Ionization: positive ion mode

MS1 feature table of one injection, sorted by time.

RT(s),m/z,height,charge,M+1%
196,259.199,2.2e4,1,18
196,563.807,4.1e3,-,-
196,718.029,6.2e3,3,116
196,761.847,4.5e3,-,-
196,666.345,6.3e3,-,-
196,567.297,5.3e3,2,55
196,761.594,4.2e3,-,-
197,903.953,4.9e3,2,79
197,793.430,1.1e4,3,108
197,553.780,4.8e3,-,-
197,553.528,4.8e3,2,72
197,149.044,4.1e3,-,-
197,256.168,4.0e3,-,-
197,671.370,4.9e3,3,89
197,626.943,4.2e3,-,-
197,631.332,4.1e3,-,-
198,203.063,9.8e3,-,-
198,126.989,4.3e3,-,-
198,299.108,3.4e4,1,11
198,255.942,1.2e4,-,-
198,315.077,4.5e3,-,-
198,471.941,4.0e3,3,87
198,406.651,1.2e4,-,-
198,741.711,5.3e3,3,110
198,425.624,3.9e3,-,-
199,736.383,8.5e3,2,89
199,566.271,3.9e3,-,-
199,666.856,8.5e3,1,36
199,667.348,5.7e3,-,-
199,760.589,4.8e3,-,-
199,656.829,4.2e3,-,-
199,714.732,2.3e4,-,-
199,939.849,1.9e4,-,-
199,285.131,1.6e4,-,-
199,714.896,1.4e4,-,-
199,766.705,1.1e4,-,-
199,659.986,8.0e3,-,-
199,712.370,4.9e3,-,-
200,769.430,3.4e4,-,-
200,705.394,2.9e4,-,-
200,185.114,2.4e4,-,-
200,846.272,2.4e4,-,-
200,650.977,1.9e4,-,-
200,939.962,1.8e4,-,-
200,651.132,1.7e4,-,-
200,939.739,1.7e4,3,92
200,952.523,1.6e4,-,-
200,952.631,1.4e4,-,-
200,769.611,1.3e4,-,-
200,940.185,1.2e4,-,-
200,952.410,1.2e4,-,-
200,857.774,1.1e4,-,-
200,940.297,9.3e3,-,-
200,712.009,9.2e3,-,-
200,906.011,8.7e3,1,28
200,952.967,7.2e3,-,-
200,231.907,6.2e3,-,-
200,591.644,6.1e3,3,91
200,772.705,6.1e3,-,-
200,996.509,5.3e3,-,-
200,933.804,5.0e3,-,-
200,714.062,4.3e3,-,-
200,944.169,4.1e3,-,-
200,779.612,2.3e4,-,-
200,857.470,2.2e4,-,-
200,779.793,1.5e4,-,-
200,659.828,1.2e4,-,-
200,952.860,8.7e3,-,-
200,247.083,5.6e3,-,-
200,848.267,4.4e3,-,-
200,218.148,4.4e3,-,-
200,705.723,3.8e3,-,-
200,944.067,3.8e3,-,-
200,766.854,9.3e3,-,-
200,767.006,6.6e3,-,-
200,953.078,4.5e3,-,-
201,846.369,1.7e4,-,-
201,940.286,7.5e3,-,-
201,857.980,5.0e3,-,-
201,713.945,3.8e3,-,-
201,240.146,1.9e4,1,17
201,746.686,4.4e3,-,-
201,861.268,4.1e3,-,-
201,240.150,1.9e4,-,-
201,746.523,5.4e3,-,-
201,516.545,5.3e3,-,-
201,738.392,5.3e3,-,-
201,895.623,5.1e3,-,-
201,370.509,5.0e3,3,46
201,849.764,4.9e3,-,-
201,895.823,4.8e3,-,-
201,516.294,4.2e3,-,-
201,536.280,2.8e4,2,57
201,527.703,1.4e4,2,73
201,849.961,4.6e3,-,-
201,787.007,4.4e3,3,86
201,738.141,4.3e3,-,-
201,769.794,4.3e3,-,-
202,703.267,1.6e4,1,35
202,527.953,1.5e4,2,40
202,690.620,1.4e4,3,95
202,703.938,1.1e4,-,-
202,715.916,4.0e3,3,105
202,942.399,6.3e3,2,80
202,594.295,5.0e3,2,104
202,691.628,4.8e3,-,-
202,594.545,5.8e3,2,56
202,273.951,4.2e3,-,-
202,659.987,4.0e3,-,-
202,641.582,3.8e3,-,-
203,694.356,5.2e3,1,44
203,697.334,7.4e3,3,108
204,298.040,4.4e3,-,-
204,257.975,4.2e3,-,-
204,991.317,2.1e4,-,-
204,463.143,1.8e4,1,18
204,933.059,1.7e4,-,-
204,447.387,1.6e4,-,-
204,377.182,1.6e4,1,18
204,933.298,6.8e3,-,-
204,881.449,5.6e3,-,-
204,810.414,4.7e3,-,-
204,167.551,4.2e3,-,-
204,509.138,1.7e4,1,21
204,126.127,1.3e4,-,-
204,881.226,9.9e3,-,-
204,526.126,6.8e3,-,-
204,856.379,5.5e3,-,-
205,991.126,1.6e4,-,-
205,933.179,1.4e4,-,-
205,991.567,9.7e3,-,-
205,431.194,4.8e3,-,-
205,532.143,4.4e3,-,-
205,268.083,3.9e3,-,-
206,203.063,1.3e4,-,-
206,388.192,8.7e3,2,46
206,842.596,1.3e4,-,-
206,842.395,1.0e4,-,-
206,583.299,5.7e3,-,-
206,842.203,5.0e3,1,72
206,873.940,2.1e4,2,91
206,595.617,8.7e3,3,104
206,843.001,7.4e3,-,-
206,446.964,6.5e3,2,47
206,273.955,4.8e3,-,-
206,557.954,4.3e3,3,92
207,842.798,7.4e3,-,-
207,411.376,1.8e4,-,-
207,397.176,1.0e4,-,-
207,363.166,8.2e3,-,-
207,255.942,1.2e4,-,-
207,126.994,3.9e3,-,-
207,615.905,5.9e3,-,-
207,615.496,4.3e3,-,-
207,769.622,4.0e3,-,-
207,616.096,4.0e3,-,-
207,769.374,3.9e3,2,53
208,615.700,6.8e3,-,-
208,272.933,7.9e3,-,-
208,218.151,4.9e3,-,-
208,199.187,4.7e3,-,-
208,904.497,4.6e3,-,-
209,573.277,4.5e3,-,-
209,304.247,9.0e3,1,17
209,720.793,8.4e3,1,34
209,701.817,6.3e3,-,-
209,775.499,5.7e3,-,-
209,712.804,4.2e3,1,44
209,723.797,6.4e3,-,-
210,331.209,9.2e3,1,16
211,98.983,4.8e3,-,-
211,126.992,4.3e3,-,-
211,241.981,2.7e4,-,-
211,188.918,9.8e3,-,-
211,273.955,9.0e3,-,-
211,231.908,8.7e3,-,-
211,272.933,8.2e3,-,-
212,763.437,6.6e3,-,-
212,882.889,2.4e4,2,73
212,893.883,5.7e3,2,87
213,171.148,2.3e4,-,-
213,601.581,1.5e4,3,89
213,901.860,5.8e3,2,98
213,679.355,5.7e3,2,72
213,465.888,4.1e3,3,84
213,544.026,4.5e3,-,-
213,543.780,3.9e3,2,71
214,678.769,8.2e3,-,-
214,678.573,7.2e3,-,-
214,848.215,6.1e3,-,-
214,678.975,5.6e3,-,-
214,678.373,5.1e3,-,-
214,532.997,4.9e3,-,-
214,532.750,4.7e3,-,-
214,920.153,3.9e3,-,-
214,629.792,1.5e4,2,56
214,640.783,8.7e3,2,69
214,667.738,6.4e3,2,66
214,847.960,5.9e3,2,72
214,659.754,5.8e3,-,-
214,779.397,9.5e3,3,135
214,608.306,7.6e3,3,85
214,445.496,5.7e3,-,-
214,590.083,4.4e3,-,-
214,255.942,1.2e4,-,-
215,709.304,4.6e3,3,96
215,641.314,5.0e3,-,-
216,725.847,1.8e4,2,79
216,733.829,1.5e4,2,86
216,489.556,1.4e4,3,75
216,717.861,1.4e4,2,68
216,471.580,1.2e4,3,85
216,736.836,9.6e3,2,74
216,998.500,5.9e3,-,-
216,563.812,5.9e3,2,61
216,484.230,4.6e3,3,86
216,728.852,4.4e3,-,-
217,633.846,4.8e3,-,-
217,607.551,4.5e3,2,42
217,295.050,4.3e3,-,-
217,149.059,1.4e4,-,-
217,761.578,3.8e3,-,-
218,234.081,8.5e3,-,-
218,874.409,4.2e3,3,80
218,861.759,2.1e4,3,86
218,656.060,9.0e3,2,46
218,525.051,7.3e3,-,-
218,655.813,6.1e3,-,-
218,525.253,6.0e3,-,-
218,524.856,5.0e3,-,-
218,112.978,1.4e4,-,-
218,312.151,5.5e3,-,-
219,371.263,4.7e3,-,-
219,234.203,4.4e3,-,-
219,331.204,6.8e3,-,-
219,768.592,4.5e3,-,-
219,921.904,4.2e3,-,-
219,234.206,4.1e3,-,-
219,768.414,4.5e3,-,-
220,703.573,6.8e3,-,-
220,185.117,4.8e3,-,-
220,782.557,4.3e3,-,-
220,257.975,4.2e3,-,-
221,737.397,8.4e3,-,-
221,884.677,8.2e3,-,-
221,884.879,7.5e3,-,-
221,884.478,7.0e3,-,-
221,236.999,5.6e3,-,-
221,737.733,5.2e3,-,-
221,885.083,4.7e3,-,-
221,737.236,6.0e3,3,127
222,239.966,8.1e3,-,-
222,950.679,7.0e3,-,-
222,959.918,5.6e3,2,100
222,950.936,5.4e3,-,-
222,956.182,4.0e3,2,64
222,960.675,3.8e3,-,-
223,768.342,4.9e3,-,-
223,951.183,3.8e3,-,-
223,818.845,4.0e3,-,-
224,591.316,6.8e3,-,-
225,337.226,1.6e4,1,23
225,126.991,4.7e3,-,-
225,326.085,7.1e3,-,-
226,788.921,4.4e3,-,-
226,853.464,3.8e3,-,-
226,914.094,1.7e4,-,-
226,914.293,1.6e4,-,-
226,761.743,1.6e4,3,114
226,913.889,1.4e4,1,19
226,914.493,1.2e4,-,-
226,914.692,7.3e3,-,-
226,921.890,5.3e3,-,-
226,290.941,4.3e3,-,-
226,176.554,4.0e3,-,-
226,768.069,4.0e3,3,129
227,255.945,1.3e4,-,-
227,910.919,6.5e3,2,74
227,913.689,5.5e3,-,-
227,921.681,4.1e3,-,-
227,761.586,1.2e4,3,177
227,732.551,3.8e3,-,-
228,385.147,1.9e4,1,19
228,461.147,1.5e4,1,20
228,272.933,8.7e3,-,-
228,391.162,7.0e3,-,-
228,505.722,5.8e3,2,50
228,439.165,4.5e3,-,-
229,257.975,4.0e3,-,-
229,204.175,5.6e3,-,-
229,787.601,4.3e3,-,-
230,676.797,2.2e4,2,64
230,657.824,1.4e4,2,67
230,414.335,7.2e3,1,32
230,668.807,5.4e3,2,93
230,315.178,3.9e3,-,-
230,758.569,1.7e4,-,-
231,398.761,6.5e3,2,46
231,478.327,4.7e3,-,-
231,806.565,4.3e3,-,-
231,759.572,7.9e3,-,-
231,290.945,4.8e3,-,-
231,950.643,3.9e3,-,-
232,177.953,5.0e3,-,-
232,257.979,4.1e3,-,-
232,714.720,4.0e3,-,-
234,732.548,3.9e3,-,-
235,257.975,4.0e3,-,-
236,782.564,1.1e4,1,52
236,808.577,5.1e3,-,-
236,784.581,7.2e3,-,-
236,780.550,5.2e3,-,-
236,400.270,4.3e3,-,-
236,399.175,4.2e3,-,-
236,762.590,3.9e3,-,-
236,785.588,6.0e3,-,-
237,760.582,2.8e4,-,-
237,399.769,9.0e3,-,-
238,806.566,4.5e3,-,-
238,787.603,5.9e3,-,-
238,785.596,4.4e3,-,-
239,946.505,4.8e3,-,-
239,890.768,7.1e3,-,-
239,946.373,6.3e3,-,-
239,808.583,5.0e3,-,-
240,810.585,3.9e3,-,-
241,412.777,4.4e3,-,-
241,316.056,1.7e4,-,-
241,188.918,1.2e4,-,-
241,126.994,4.1e3,-,-
242,786.599,1.2e4,-,-
242,762.591,4.2e3,-,-
242,724.523,4.8e3,-,-
243,738.052,4.5e3,3,127
243,414.336,2.4e4,1,26
243,231.907,6.5e3,-,-
243,810.592,4.5e3,-,-
243,272.936,7.2e3,-,-
243,841.437,5.6e3,-,-
245,846.948,5.3e3,3,95
246,759.565,4.4e3,-,-
246,858.229,4.3e3,-,-
248,296.117,7.4e3,-,-
248,231.907,5.6e3,-,-
248,299.110,6.7e3,-,-
249,988.772,6.4e3,-,-
249,988.650,7.4e3,-,-
250,758.570,6.5e3,-,-
250,375.235,5.4e3,-,-
251,115.962,3.8e3,-,-
252,213.147,4.1e3,-,-
253,761.594,5.0e3,-,-
253,471.183,2.5e4,1,21
253,357.137,5.7e3,-,-
253,261.110,5.7e3,-,-
254,231.907,6.2e3,-,-
254,226.182,5.8e3,-,-
255,272.933,7.5e3,-,-
256,761.585,5.2e3,-,-
256,290.075,1.0e4,-,-
256,439.162,6.4e3,-,-
257,479.143,3.4e4,1,18
257,470.137,6.0e3,-,-
257,472.135,5.4e3,-,-
257,292.069,4.6e3,-,-
258,202.216,1.2e4,-,-
258,398.341,5.0e3,-,-
259,353.232,5.8e3,-,-
259,237.002,5.2e3,-,-
259,758.569,5.2e3,-,-
260,782.561,4.2e3,-,-
260,841.866,3.8e3,-,-
261,262.236,1.3e4,-,-
261,199.183,1.3e4,-,-
261,761.593,3.9e3,-,-
261,236.999,5.5e3,-,-
262,761.582,5.2e3,-,-
262,918.497,4.9e3,-,-
262,231.907,7.2e3,-,-
264,244.229,4.1e3,-,-
264,226.215,4.3e3,-,-
265,246.151,1.5e4,-,-
266,210.185,4.2e3,-,-
266,236.999,5.2e3,-,-
267,90.526,4.3e3,-,-
267,282.903,3.9e3,-,-
269,177.950,4.7e3,-,-
271,198.939,1.7e4,-,-
271,316.054,1.7e4,-,-
271,188.918,1.3e4,-,-
271,231.908,1.1e4,-,-
271,273.955,8.0e3,-,-
271,129.978,4.3e3,-,-
272,261.110,4.9e3,-,-
274,557.220,8.6e3,-,-
275,272.936,8.1e3,-,-
275,257.975,3.9e3,-,-
276,282.903,3.9e3,-,-
276,287.173,8.3e3,-,-
277,367.136,6.3e3,-,-
